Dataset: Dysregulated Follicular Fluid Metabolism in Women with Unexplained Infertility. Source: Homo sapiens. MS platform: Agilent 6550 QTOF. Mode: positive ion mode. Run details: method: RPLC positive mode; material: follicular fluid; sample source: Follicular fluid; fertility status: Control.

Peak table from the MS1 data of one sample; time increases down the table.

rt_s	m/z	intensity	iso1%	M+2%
989	176.032	1.6e3	-	-
993	384.342	4.4e3	-	-
993	217.101	3.0e3	-	-
993	832.486	2.6e3	-	-
993	834.490	2.1e3	-	-
993	329.153	1.9e3	-	-
993	599.382	1.9e3	-	-
993	858.496	1.5e3	-	-
998	158.151	3.3e4	10	-
998	464.367	1.9e4	31	-
998	383.394	1.7e4	27	-
998	436.336	1.4e4	-	-
998	391.279	9.0e3	28	-
998	419.310	8.3e3	32	-
998	251.124	7.8e3	-	-
998	583.247	7.6e3	-	-
998	114.089	6.1e3	-	-
998	310.306	6.1e3	-	-
998	663.445	5.8e3	-	-
998	429.399	5.3e3	-	-
998	235.129	5.2e3	-	-
998	149.021	4.2e3	-	-
998	358.327	4.1e3	-	-
998	324.212	3.9e3	-	-
998	441.782	3.9e3	-	-
998	239.145	3.7e3	-	-
998	167.068	3.6e3	-	-
998	108.056	3.5e3	-	-
998	544.450	3.4e3	-	-
998	194.969	3.4e3	-	-
998	647.449	3.3e3	-	-
998	284.290	3.3e3	-	-
998	448.299	3.1e3	-	-
998	193.117	2.9e3	-	-
998	327.296	2.8e3	-	-
998	279.155	2.7e3	-	-
998	209.150	2.7e3	-	-
998	344.204	2.6e3	-	-
998	237.145	2.5e3	-	-
998	312.321	2.3e3	-	-
998	646.351	2.2e3	-	-
998	336.320	2.2e3	-	-
998	105.068	2.2e3	-	-
998	516.418	2.1e3	-	-
998	253.011	2.1e3	-	-
998	725.462	1.9e3	-	-
998	850.464	1.8e3	-	-
998	486.357	1.8e3	-	-
998	137.058	1.6e3	-	-
998	136.929	1.5e3	-	-
1001	584.254	1.7e4	-	-
1001	356.238	1.0e4	23	-
1001	311.181	9.7e3	19	-
1001	583.370	4.4e3	60	-
1001	209.114	4.2e3	-	-
1001	384.767	3.7e3	-	-
1001	603.525	3.5e3	-	-
1001	353.054	3.3e3	-	-
1001	256.259	3.2e3	-	-
1001	909.533	3.2e3	-	-
1001	351.056	3.1e3	-	-
1001	576.363	2.9e3	-	-
1001	321.310	2.9e3	-	-
1001	406.238	2.8e3	-	-
1001	237.109	2.8e3	-	-
1001	135.078	2.7e3	-	-
1001	296.182	2.6e3	-	-
1001	438.364	2.5e3	-	-
1001	223.130	2.4e3	-	-
1001	887.549	2.4e3	-	-
1001	115.052	2.4e3	-	-
1001	538.334	2.3e3	-	-
1001	848.457	2.3e3	-	-
1001	179.103	2.2e3	-	-
1001	233.113	2.0e3	-	-
1001	293.171	1.8e3	-	-
1001	876.482	1.6e3	-	-
1001	620.360	1.6e3	-	-
1001	413.263	1.5e3	-	-
1001	874.470	1.4e3	-	-
1005	475.291	3.0e4	31	-
1005	773.640	9.4e3	57	17
1005	757.612	9.4e3	-	-
1005	419.229	7.0e3	-	-
1005	506.330	7.0e3	-	-
1005	408.362	6.1e3	-	-
1005	534.363	5.7e3	-	-
1005	364.337	5.4e3	-	-
1005	627.526	5.3e3	-	-
1005	452.388	4.8e3	-	-
1005	362.228	3.1e3	-	-
1005	235.165	2.7e3	-	-
1005	781.606	2.7e3	-	-
1005	719.569	2.3e3	-	-
1005	195.098	2.2e3	-	-
1005	910.526	2.1e3	-	-
1005	255.118	1.9e3	-	-
1005	429.312	1.9e3	-	-
1005	392.368	1.9e3	-	-
1007	701.550	2.8e4	43	-
1007	731.596	2.4e4	44	17
1007	675.535	1.6e4	41	-
1007	756.544	1.5e4	-	-
1007	729.581	1.0e4	53	-
1007	725.547	7.4e3	-	-
1007	689.550	6.0e3	42	-
1007	730.530	4.7e3	-	-
1007	706.529	3.2e3	-	-
1007	536.347	2.8e3	-	-
1007	398.757	2.5e3	-	-
1007	673.519	1.7e3	-	-
1011	966.461	2.8e4	42	47
1011	964.458	2.3e4	49	-
1011	992.479	1.4e4	43	74
1011	990.465	1.4e4	45	-
1011	988.457	8.8e3	50	-
1011	911.459	6.7e3	44	-
1011	909.457	5.9e3	-	-
1011	828.429	5.0e3	48	-
1011	883.425	4.3e3	-	-
1011	112.998	3.7e3	-	-
1011	314.228	1.7e3	-	-
1011	342.258	1.2e3	-	-
1011	316.207	1.2e3	-	-
1016	570.347	2.6e4	31	-
1016	510.349	2.0e4	24	-
1016	480.338	2.0e4	24	-
1016	478.322	1.8e4	27	-
1016	508.369	1.6e4	29	-
1016	184.070	1.4e4	-	-
1016	572.362	1.1e4	33	-
1016	550.376	9.2e3	-	-
1016	613.249	8.5e3	47	46
1016	566.315	7.5e3	34	-
1016	502.321	6.0e3	27	-
1016	506.352	5.3e3	-	-
1016	485.352	4.7e3	-	-
1016	734.256	4.5e3	-	-
1016	552.394	3.6e3	-	-
1016	562.252	2.9e3	-	-
1016	508.333	2.8e3	-	-
1016	316.237	2.8e3	-	-
1016	604.295	2.6e3	-	-
1016	538.380	2.5e3	-	-
1016	150.940	2.2e3	-	-
1016	294.156	2.0e3	-	-
1016	615.395	2.0e3	-	-
1016	208.982	1.5e3	-	-
1019	585.221	3.7e4	43	33
1019	542.315	3.1e4	30	-
1019	468.302	3.1e4	25	5
1019	482.354	2.7e4	27	-
1019	728.236	2.2e4	32	-
1019	726.231	1.9e4	32	-
1019	730.251	1.9e4	29	73
1019	706.226	1.7e4	28	-
1019	609.221	1.3e4	49	-
1019	482.318	1.2e4	25	-
1019	267.643	9.6e3	-	-
1019	611.232	8.5e3	47	-
1019	534.289	7.8e3	-	-
1019	570.256	7.7e3	32	43
1019	148.943	6.5e3	-	-
1019	279.644	6.4e3	-	-
1019	576.272	6.3e3	32	46
1019	752.234	5.4e3	-	-
1019	666.254	4.9e3	50	66
1019	688.216	4.9e3	-	-
1019	750.230	4.9e3	-	-
1019	621.197	4.7e3	-	-
1019	504.338	4.4e3	-	-
1019	690.212	4.3e3	-	-
1019	580.284	4.1e3	-	-
1019	296.664	4.0e3	52	-
1019	515.307	3.9e3	-	-
1019	700.232	3.7e3	-	-
1019	268.148	3.7e3	-	-
1019	754.240	3.6e3	-	-
1019	623.195	3.6e3	-	-
1019	633.221	3.4e3	-	-
1019	594.255	3.3e3	-	-
1019	635.232	3.2e3	-	-
1019	206.984	3.1e3	-	-
1019	512.331	3.1e3	-	-
1019	540.345	3.1e3	-	-
1019	280.651	3.0e3	-	-
1019	459.242	3.0e3	-	-
1019	690.249	3.0e3	-	-
1019	634.229	2.9e3	-	-
1019	628.214	2.8e3	-	-
1019	600.275	2.7e3	-	-
1019	516.300	2.7e3	-	-
1019	645.195	2.6e3	-	-
1019	596.263	2.6e3	-	-
1019	189.968	2.5e3	-	-
1019	636.232	2.2e3	55	-
1019	313.269	2.2e3	-	-
1019	602.281	2.2e3	-	-
1019	240.095	1.7e3	-	-
1019	102.090	1.7e3	-	-
1019	554.279	1.5e3	-	-
1019	556.278	1.3e3	-	-
1023	188.067	2.8e3	-	-
1023	127.098	2.7e3	-	-
1023	184.025	2.6e3	-	-
1023	247.140	1.7e3	-	-
1027	143.997	7.4e3	-	-
1027	194.115	5.5e3	-	-
1027	243.179	3.0e3	-	-
1027	141.957	2.8e3	-	-
1027	125.984	2.6e3	-	-
1027	202.041	2.5e3	-	-
1027	202.177	1.9e3	-	-
1027	241.151	1.4e3	-	-
1031	152.054	8.0e3	-	-
1031	144.099	5.8e3	-	-
1031	308.758	1.5e3	-	-
1031	112.975	1.3e3	-	-
1031	190.929	1.3e3	-	-
1031	366.716	1.3e3	-	-
1031	187.105	1.3e3	-	-
1031	120.081	1.2e3	-	-
1031	132.100	1.2e3	-	-
1031	190.845	1.1e3	-	-
1031	217.166	1.1e3	-	-
1031	129.097	1.1e3	-	-
1031	130.084	1.1e3	-	-
1031	310.756	9.5e2	-	-
1031	178.119	9.4e2	-	-
1031	306.760	9.4e2	-	-
1031	201.099	9.2e2	-	-
1033	100.075	7.5e3	-	-
1033	333.099	1.5e3	-	-
1033	154.048	9.5e2	-	-
1033	167.114	7.3e2	-	-
1033	279.227	7.0e2	-	-
1033	167.140	6.0e2	-	-
1033	140.988	5.3e2	-	-
1038	113.105	3.1e3	-	-
1038	159.969	2.2e3	-	-
1038	144.995	1.7e3	-	-
1038	113.022	1.1e3	-	-
1038	169.014	5.3e2	-	-
1038	100.955	5.0e2	-	-
1041	250.979	1.4e3	-	-
1041	178.026	1.3e3	-	-
1041	278.964	1.1e3	-	-
1041	145.032	1.1e3	-	-
1041	133.983	1.0e3	-	-
1041	203.045	9.1e2	-	-
1041	143.957	7.4e2	-	-
1041	310.943	4.4e2	-	-
1044	175.015	5.9e3	-	-
1044	193.079	3.1e3	-	-
1044	177.048	2.9e3	-	-
1044	189.032	2.5e3	-	-
1044	221.073	1.8e3	-	-
1044	146.992	1.7e3	-	-
1044	137.061	1.6e3	-	-
1044	219.094	1.5e3	-	-
1044	146.059	1.5e3	-	-
1044	133.041	1.5e3	-	-
1044	207.058	1.4e3	-	-
1044	112.967	1.4e3	-	-
1044	118.064	1.3e3	-	-
1044	204.060	9.6e2	-	-
1044	154.987	9.1e2	-	-
1044	136.993	8.6e2	-	-
1044	222.110	7.2e2	-	-
1044	223.087	7.1e2	-	-
1044	326.912	7.1e2	-	-
1044	147.981	6.9e2	-	-
1044	185.995	6.2e2	-	-
1044	242.920	5.4e2	-	-
1044	156.008	4.4e2	-	-
1044	267.078	4.1e2	-	-
1049	119.026	2.4e4	4	59
1049	162.048	8.6e3	-	-
1049	161.037	4.6e3	-	-
1049	117.047	3.5e3	-	-
1049	195.033	2.8e3	-	-
1049	137.036	2.4e3	-	-
1049	207.078	2.2e3	-	-
1049	175.088	1.8e3	-	-
1049	163.069	1.6e3	-	-
1049	205.079	1.2e3	-	-
1049	328.954	9.3e2	-	-
1049	190.939	9.2e2	-	-
1049	220.090	7.6e2	-	-
1049	138.988	7.5e2	-	-
1049	128.960	7.3e2	-	-
1049	189.067	7.3e2	-	-
1049	102.012	7.3e2	-	-
1049	268.945	7.0e2	-	-
1049	271.073	7.0e2	-	-
1049	131.981	6.9e2	-	-
1049	214.013	6.4e2	-	-
1049	121.006	6.2e2	-	-
1049	160.972	6.0e2	-	-
1049	123.002	5.8e2	-	-
1049	252.971	5.3e2	-	-
1049	203.082	5.3e2	-	-
1049	397.224	4.6e2	-	-
1049	331.028	4.3e2	-	-
1052	197.002	2.0e4	-	-
1052	257.040	1.9e4	-	-
1052	163.033	1.1e4	13	-
1052	160.052	6.8e3	-	-
1052	255.044	6.5e3	15	-
1052	197.028	4.7e3	-	-
1052	258.039	3.2e3	-	-
1052	239.048	3.0e3	-	-
1052	101.017	3.0e3	-	-
1052	240.025	2.9e3	-	-
1052	213.014	2.8e3	-	-
1052	147.021	2.7e3	-	-
1052	239.028	2.7e3	-	-
1052	221.109	2.3e3	-	-
1052	198.002	2.3e3	-	-
1052	237.033	2.1e3	-	-
1052	287.050	2.0e3	-	-
1052	191.083	2.0e3	-	-
1052	273.009	1.9e3	-	-
1052	200.998	1.8e3	-	-
1052	238.029	1.8e3	-	-
1052	156.975	1.7e3	-	-
1052	172.014	1.7e3	-	-
1052	229.009	1.5e3	-	-
1052	241.044	1.4e3	-	-
1052	161.071	1.4e3	-	-
1052	216.966	1.3e3	-	-
1052	179.988	1.2e3	-	-
1052	227.013	1.1e3	-	-
1052	182.058	1.1e3	-	-
1052	271.055	9.5e2	-	-
1052	181.007	9.0e2	-	-
1052	360.931	8.7e2	-	-
1052	138.962	8.0e2	-	-
1052	180.949	8.0e2	-	-
1052	200.088	7.7e2	-	-
1052	319.012	6.7e2	-	-
1052	378.936	6.4e2	-	-
1052	285.055	6.3e2	-	-
1052	231.025	5.4e2	-	-
1052	192.058	5.2e2	-	-
1052	248.981	5.2e2	-	-
1052	116.972	5.1e2	-	-
1052	194.079	5.0e2	-	-
1054	198.998	3.0e4	-	-
1054	199.998	5.0e3	-	-
1054	209.073	4.4e3	-	-
1054	211.018	2.9e3	-	-
1054	214.969	2.6e3	-	-
1054	259.051	2.6e3	16	-
1054	217.012	2.5e3	-	-
1054	219.113	1.5e3	-	-
1054	316.967	1.3e3	-	-
1054	215.014	1.1e3	-	-
1054	203.049	8.9e2	-	-
1054	270.914	8.8e2	-	-
1054	275.006	8.5e2	-	-
1054	434.853	7.7e2	-	-
1054	269.059	7.5e2	-	-
1054	259.208	6.2e2	-	-
1054	357.057	5.7e2	-	-
1054	150.054	5.5e2	-	-
1054	297.996	5.3e2	-	-
1054	418.903	4.5e2	-	-
1054	402.846	4.5e2	-	-
1054	194.007	4.4e2	-	-
1058	276.975	3.0e3	-	-
1058	259.053	2.8e3	-	-
1058	376.894	2.0e3	20	-
1058	274.979	1.9e3	-	-
1058	172.006	1.7e3	-	-
1058	329.025	1.6e3	27	-
1058	144.980	1.5e3	-	-
1058	256.043	1.1e3	-	-
1058	256.968	9.0e2	-	-
1058	181.984	8.4e2	-	-
1058	178.993	7.5e2	-	-
1058	320.895	7.4e2	-	-
1058	128.982	7.2e2	-	-
1058	284.927	6.4e2	-	-
1058	127.977	6.1e2	-	-
1058	207.986	5.9e2	-	-
1058	123.017	5.6e2	-	-
1058	188.981	5.4e2	-	-
1058	334.018	4.8e2	-	-
1058	135.964	4.2e2	-	-
1058	213.068	4.2e2	-	-
1061	114.982	3.0e3	-	-
1061	317.008	1.6e3	-	-
1061	316.010	1.6e3	-	-
1061	333.021	1.4e3	-	-
1061	258.925	8.9e2	-	-
1061	174.069	8.9e2	-	-
1061	224.997	7.5e2	-	-
1061	146.948	6.6e2	-	-
1061	116.009	6.6e2	-	-
